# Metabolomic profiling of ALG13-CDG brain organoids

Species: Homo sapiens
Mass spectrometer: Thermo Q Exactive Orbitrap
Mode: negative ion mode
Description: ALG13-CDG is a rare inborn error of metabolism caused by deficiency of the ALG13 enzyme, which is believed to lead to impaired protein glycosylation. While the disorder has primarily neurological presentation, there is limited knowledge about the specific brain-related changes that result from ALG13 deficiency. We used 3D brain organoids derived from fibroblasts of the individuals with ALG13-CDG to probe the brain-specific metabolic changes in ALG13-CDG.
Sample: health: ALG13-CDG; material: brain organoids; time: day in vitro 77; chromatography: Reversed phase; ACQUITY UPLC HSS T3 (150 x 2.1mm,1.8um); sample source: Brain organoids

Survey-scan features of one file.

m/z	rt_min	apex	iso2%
346.286	33.77	1.2e6	-
75.009	33.78	7.8e5	-
564.476	33.78	7.1e5	-
87.045	33.80	1.5e7	-
283.264	33.81	1.6e7	2
130.944	33.85	9.4e6	-
346.286	33.85	1.1e6	-
75.009	33.87	8.4e5	-
141.017	33.91	8.7e6	-
87.045	33.92	1.6e7	-
156.013	33.93	3.1e6	-
408.348	33.94	7.0e5	-
453.370	33.95	5.2e5	-
87.045	34.03	1.7e7	-
130.944	34.03	1.1e7	-
87.009	34.03	2.5e6	-
75.009	34.03	8.2e5	-
346.286	34.07	7.7e5	-
87.045	34.09	1.5e7	-
141.017	34.11	1.4e7	-
75.009	34.14	7.9e5	-
594.486	34.19	7.1e5	-
579.495	34.23	1.1e6	-
578.491	34.27	3.0e6	-
308.147	34.33	8.1e5	-
145.014	34.34	7.4e5	-
234.976	34.36	2.2e6	-
96.970	34.36	1.2e6	-
96.960	34.36	1.1e6	-
236.971	34.36	8.0e5	-
223.020	34.39	5.2e6	-
127.001	34.39	4.5e6	-
113.022	34.43	5.5e6	-
155.002	34.43	1.0e6	-
130.944	34.44	1.3e7	-
169.012	34.46	9.1e5	-
116.929	34.47	7.4e6	-
134.047	34.47	6.2e5	-
171.028	34.47	5.5e5	-
99.006	34.48	1.6e6	-
117.929	34.48	8.2e5	-
240.122	34.49	5.9e5	-
176.976	34.49	5.1e5	-
127.001	34.50	8.6e6	-
316.978	34.50	6.4e5	-
178.973	34.50	6.4e5	-
185.043	34.51	1.1e6	-
195.025	34.51	6.6e5	-
141.014	34.51	5.3e5	-
218.986	34.53	8.9e5	-
166.994	34.53	6.8e5	-
181.010	34.54	4.0e6	-
204.971	34.54	9.3e5	-
127.001	34.55	1.0e7	-
169.048	34.55	4.5e6	-
246.981	34.55	1.6e6	-
221.002	34.55	6.9e5	-
155.033	34.55	5.1e5	-
235.017	34.56	1.5e6	-
275.010	34.56	7.3e5	-
249.033	34.56	7.3e5	-
288.989	34.57	6.1e5	-
328.984	34.57	5.2e5	-
303.005	34.58	2.1e6	-
251.051	34.58	1.8e6	-
317.020	34.58	1.4e6	-
112.986	34.58	8.2e5	-
157.012	34.58	6.8e5	-
291.043	34.58	5.0e5	-
130.944	34.59	1.2e7	-
127.001	34.59	1.2e7	-
263.012	34.59	7.7e6	-
248.997	34.59	1.7e6	-
443.014	34.59	7.8e5	-
116.973	34.59	6.3e5	-
361.010	34.59	5.4e5	-
277.028	34.60	3.3e6	-
330.999	34.60	2.1e6	-
359.030	34.60	1.1e6	-
345.015	34.61	7.1e6	2
385.008	34.61	8.9e5	-
403.021	34.61	8.8e5	-
583.023	34.61	7.4e5	-
501.019	34.61	6.5e5	-
441.035	34.61	6.0e5	-
665.025	34.61	5.2e5	-
276.991	34.61	5.0e5	-
87.045	34.62	1.3e7	-
209.004	34.62	3.4e6	-
427.019	34.63	3.2e6	-
413.003	34.63	9.1e5	-
471.009	34.63	6.2e5	-
485.025	34.64	1.8e6	-
567.028	34.64	1.6e6	-
333.054	34.64	1.2e6	-
509.023	34.64	1.0e6	-
649.031	34.64	9.4e5	-
415.057	34.64	8.8e5	-
497.061	34.64	6.4e5	-
553.012	34.64	5.3e5	-
